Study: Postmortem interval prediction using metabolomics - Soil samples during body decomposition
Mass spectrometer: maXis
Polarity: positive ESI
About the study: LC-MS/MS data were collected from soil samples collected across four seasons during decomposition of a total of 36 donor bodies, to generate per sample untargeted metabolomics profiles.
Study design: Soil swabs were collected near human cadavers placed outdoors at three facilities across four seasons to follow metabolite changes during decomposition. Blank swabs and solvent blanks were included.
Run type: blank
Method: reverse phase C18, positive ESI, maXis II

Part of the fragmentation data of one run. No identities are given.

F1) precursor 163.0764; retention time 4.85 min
large [above 15% of base peak]	105.037
small [below 15%]	132.893

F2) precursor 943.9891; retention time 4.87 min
large [above 15% of base peak]	944.000
small [below 15%]	174.894; 337.072; 351.235; 358.975; 419.161; 433.077; 438.705; 483.269; 543.997; 589.266; 629.131; 630.778; 660.063; 663.307; 663.338; 664.368; 731.169; 733.170; 784.164; 902.990; 926.595

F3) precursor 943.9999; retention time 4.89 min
large [above 15% of base peak]	943.991
small [below 15%]	133.099; 164.075; 273.127; 337.110; 338.065; 376.187; 449.014; 464.136; 496.935; 524.882; 528.092; 545.960; 562.030; 564.233; 588.108; 627.092; 631.251; 635.077; 651.158; 706.514; 941.060

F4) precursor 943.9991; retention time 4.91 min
large [above 15% of base peak]	338.114; 435.028; 944.006
small [below 15%]	261.091; 334.208; 335.181; 337.097; 359.171; 365.111; 428.368; 547.318; 551.169; 555.019; 593.210; 597.238; 633.318; 659.323; 664.416; 867.940; 942.360

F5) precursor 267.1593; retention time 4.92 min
large [above 15% of base peak]	125.098; 137.124; 205.198; 218.079; 222.236; 238.962; 249.109; 265.150; 265.171; 265.218; 265.257

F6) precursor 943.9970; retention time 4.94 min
large [above 15% of base peak]	371.117; 731.034; 944.001
small [below 15%]	319.866; 337.104; 339.113; 398.021; 433.140; 500.218; 515.043; 599.091; 599.843; 619.067; 629.335; 654.997; 657.933; 734.943; 774.066; 789.070; 829.030; 842.317; 940.524

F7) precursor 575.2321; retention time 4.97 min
large [above 15% of base peak]	261.110; 337.104; 338.103; 365.136; 366.139
small [below 15%]	218.027; 233.024; 233.080; 234.083; 243.110; 259.088; 261.080; 262.123; 300.903; 337.062; 337.907; 339.111; 358.243; 364.987; 366.102; 367.105; 484.082

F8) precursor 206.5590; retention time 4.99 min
large [above 15% of base peak]	99.052; 105.035; 160.990

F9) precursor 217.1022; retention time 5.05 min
large [above 15% of base peak]	105.033; 156.989; 195.007; 198.008; 215.023
small [below 15%]	114.991; 196.971; 204.052; 213.198

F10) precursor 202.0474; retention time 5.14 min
large [above 15% of base peak]	88.957; 177.971; 202.050

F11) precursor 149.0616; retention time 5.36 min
large [above 15% of base peak]	149.060
small [below 15%]	105.028; 106.023

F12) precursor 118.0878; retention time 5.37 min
large [above 15% of base peak]	117.937; 118.053; 118.088

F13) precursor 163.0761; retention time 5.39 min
large [above 15% of base peak]	105.035; 163.078
small [below 15%]	146.039

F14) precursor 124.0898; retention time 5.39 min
large [above 15% of base peak]	124.032; 124.091

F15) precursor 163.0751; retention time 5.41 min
large [above 15% of base peak]	105.029; 163.078

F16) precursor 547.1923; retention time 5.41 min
large [above 15% of base peak]	337.103
small [below 15%]	233.074; 338.082; 338.110; 339.111

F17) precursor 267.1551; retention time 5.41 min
large [above 15% of base peak]	123.081; 177.176; 244.980; 249.144; 249.208; 264.073; 267.154
small [below 15%]	191.924; 216.205; 265.254

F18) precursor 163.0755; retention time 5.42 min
large [above 15% of base peak]	105.034; 163.073
small [below 15%]	105.013

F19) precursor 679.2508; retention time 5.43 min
large [above 15% of base peak]	337.102; 365.135; 366.138
small [below 15%]	338.103

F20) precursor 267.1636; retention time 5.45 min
large [above 15% of base peak]	155.108; 184.142; 209.117; 231.065; 233.046; 249.142; 249.230; 251.191

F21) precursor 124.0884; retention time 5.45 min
large [above 15% of base peak]	123.048; 124.064; 124.089

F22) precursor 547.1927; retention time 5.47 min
large [above 15% of base peak]	233.077; 337.106
small [below 15%]	338.104

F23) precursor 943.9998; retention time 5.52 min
large [above 15% of base peak]	944.004
small [below 15%]	203.066; 222.089; 263.080; 349.005; 351.154; 383.227; 395.116; 442.134; 479.882; 489.988; 571.287; 585.876; 697.130; 702.399; 716.766; 737.089; 750.415; 923.042

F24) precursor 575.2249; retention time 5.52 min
large [above 15% of base peak]	261.095; 261.116; 337.103; 338.112; 365.136; 366.139
small [below 15%]	167.028; 233.078; 259.070; 261.149; 307.093; 311.174; 337.043; 339.088; 339.225; 364.974; 385.180; 436.070; 469.133; 530.233; 541.206; 542.179

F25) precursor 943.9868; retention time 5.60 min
large [above 15% of base peak]	160.981; 198.986; 252.052; 337.087; 361.189; 397.210; 405.032; 489.916; 624.883; 943.987
small [below 15%]	259.126; 266.874; 296.874; 339.834; 365.150; 651.136; 663.379; 667.191; 942.096

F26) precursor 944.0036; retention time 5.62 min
large [above 15% of base peak]	944.008
small [below 15%]	174.865; 197.010; 337.085; 373.058; 409.036; 409.158; 445.109; 446.055; 453.094; 543.259; 608.211; 627.109; 630.738; 630.870; 634.176; 661.335; 731.601; 782.980; 786.266; 838.990; 925.649

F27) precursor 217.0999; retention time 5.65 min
large [above 15% of base peak]	105.035; 199.169; 210.962; 215.013; 217.099

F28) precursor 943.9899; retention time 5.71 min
large [above 15% of base peak]	943.998
small [below 15%]	199.839; 337.113; 411.217; 413.255; 488.672; 490.880; 492.856; 519.299; 571.057; 573.250; 628.961; 661.443; 667.157; 714.085; 717.025; 880.944; 884.998

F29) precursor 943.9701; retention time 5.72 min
large [above 15% of base peak]	169.089; 253.054; 262.114; 332.228; 334.185; 337.108; 343.212; 577.081; 943.971
small [below 15%]	268.140; 290.961; 325.042; 347.034; 385.182; 411.236; 421.267; 429.145; 633.359; 679.902; 754.376; 897.867; 922.096

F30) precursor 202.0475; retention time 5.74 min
large [above 15% of base peak]	125.083; 143.074; 202.045
small [below 15%]	183.145

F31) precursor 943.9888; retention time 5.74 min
large [above 15% of base peak]	162.062; 266.146; 559.234; 869.036; 943.996
small [below 15%]	91.056; 95.086; 284.913; 416.915; 483.090; 602.022; 630.159; 679.215; 773.247; 846.209; 880.037; 905.433; 929.018

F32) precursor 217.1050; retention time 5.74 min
large [above 15% of base peak]	105.035; 172.955; 202.132; 215.024; 217.108
small [below 15%]	214.995

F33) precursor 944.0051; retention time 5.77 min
large [above 15% of base peak]	241.162; 261.054; 264.150; 327.230; 364.939; 417.088; 462.848; 514.218; 570.264; 575.270; 579.385; 597.946; 705.260; 900.248; 905.026; 908.194; 911.078

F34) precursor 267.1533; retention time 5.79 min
large [above 15% of base peak]	121.026; 161.003; 161.104; 208.102; 230.994; 248.177; 263.081; 267.154
small [below 15%]	226.134; 232.897

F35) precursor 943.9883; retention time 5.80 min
large [above 15% of base peak]	943.976
small [below 15%]	91.037; 311.199; 315.065; 335.022; 338.071; 343.185; 356.039; 365.122; 433.025; 510.079; 537.006; 559.733; 571.817; 586.139; 590.981; 609.841; 636.322; 638.855; 788.650; 816.130

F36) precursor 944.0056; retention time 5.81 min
large [above 15% of base peak]	161.103; 217.080; 233.080; 441.066; 631.257; 759.135; 944.003
small [below 15%]	279.156; 332.787; 337.121; 338.168; 391.065; 433.957; 488.921; 534.885; 631.219; 671.420; 880.750; 898.588; 921.258; 926.012; 940.863

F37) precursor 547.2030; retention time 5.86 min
large [above 15% of base peak]	337.105; 338.110
small [below 15%]	233.084; 337.029; 339.099; 341.238

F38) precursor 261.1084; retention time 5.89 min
large [above 15% of base peak]	261.106
small [below 15%]	201.113; 213.957; 242.211; 258.908

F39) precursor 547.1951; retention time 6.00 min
large [above 15% of base peak]	233.074; 337.104
small [below 15%]	338.109; 365.141

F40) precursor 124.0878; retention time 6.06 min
large [above 15% of base peak]	124.088
small [below 15%]	123.068; 123.110; 124.036; 124.060

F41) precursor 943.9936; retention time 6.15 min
large [above 15% of base peak]	217.022; 233.073; 275.047; 308.137; 324.988; 337.113; 338.110; 365.044; 365.106; 366.135; 391.244; 416.110; 418.973; 558.204; 560.983; 617.327; 628.126; 629.161; 899.057; 930.502; 935.478; 941.564

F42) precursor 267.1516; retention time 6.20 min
large [above 15% of base peak]	149.097; 192.109; 267.153
small [below 15%]	124.114; 189.143; 207.090; 231.118

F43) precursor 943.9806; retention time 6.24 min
large [above 15% of base peak]	97.016; 189.122; 199.218; 267.064; 275.144; 309.259; 315.163; 316.194; 337.103; 338.114; 369.913; 410.215; 446.227; 446.998; 547.073; 569.169; 625.253; 627.437; 631.061

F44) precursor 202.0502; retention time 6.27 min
large [above 15% of base peak]	156.964; 177.964; 202.050
small [below 15%]	168.239

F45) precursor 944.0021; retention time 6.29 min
large [above 15% of base peak]	100.048; 153.093; 223.132; 273.152; 283.154; 316.140; 337.104; 338.126; 343.014; 409.164; 578.862; 585.967; 599.103; 599.152; 613.164; 629.065; 659.344; 660.002; 705.008; 789.943; 921.094; 924.958

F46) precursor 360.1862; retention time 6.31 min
large [above 15% of base peak]	104.983; 105.037; 107.034; 163.074; 164.076; 165.072; 293.121; 302.155
small [below 15%]	105.072; 261.121; 308.119; 337.098

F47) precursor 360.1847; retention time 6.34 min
large [above 15% of base peak]	163.075
small [below 15%]	105.029; 151.077; 163.033; 164.056; 164.078; 184.164; 217.067; 235.125; 318.987; 336.049; 339.008; 341.951; 342.219; 343.149; 358.219

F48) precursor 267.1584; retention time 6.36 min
large [above 15% of base peak]	170.963; 233.218; 267.155
small [below 15%]	223.196; 248.151; 260.867; 265.130

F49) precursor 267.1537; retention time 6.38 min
large [above 15% of base peak]	93.067; 150.138; 173.074; 194.155; 209.019; 249.132; 251.152; 251.166

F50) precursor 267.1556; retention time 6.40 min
large [above 15% of base peak]	153.112; 157.123; 181.203; 223.187; 247.038; 249.145; 249.195; 267.158
small [below 15%]	193.187

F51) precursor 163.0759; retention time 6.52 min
large [above 15% of base peak]	105.034; 163.075

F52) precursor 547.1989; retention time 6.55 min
large [above 15% of base peak]	233.080; 337.101; 338.111
small [below 15%]	115.960; 208.967; 332.688; 338.058; 368.242

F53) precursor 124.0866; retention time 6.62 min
large [above 15% of base peak]	124.088
small [below 15%]	123.038; 123.112

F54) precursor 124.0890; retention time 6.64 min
large [above 15% of base peak]	124.086
small [below 15%]	123.052; 123.093

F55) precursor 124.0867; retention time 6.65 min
large [above 15% of base peak]	106.074; 124.090

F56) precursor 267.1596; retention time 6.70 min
large [above 15% of base peak]	107.092; 124.127; 191.178; 246.038

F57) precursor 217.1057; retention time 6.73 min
large [above 15% of base peak]	199.146; 217.106
small [below 15%]	176.689

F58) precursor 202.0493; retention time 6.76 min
large [above 15% of base peak]	131.964; 149.088; 183.096; 202.049
small [below 15%]	87.035; 162.959

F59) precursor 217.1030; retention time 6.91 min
large [above 15% of base peak]	105.021; 105.036; 195.054; 217.103

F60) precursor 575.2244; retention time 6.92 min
large [above 15% of base peak]	233.084; 261.116; 337.110; 338.111; 365.140; 366.141
small [below 15%]	215.062; 261.041; 262.089; 263.108; 263.174; 263.973; 336.995; 338.084; 339.100; 340.127; 344.709; 352.896; 365.039; 365.075; 367.098; 431.986
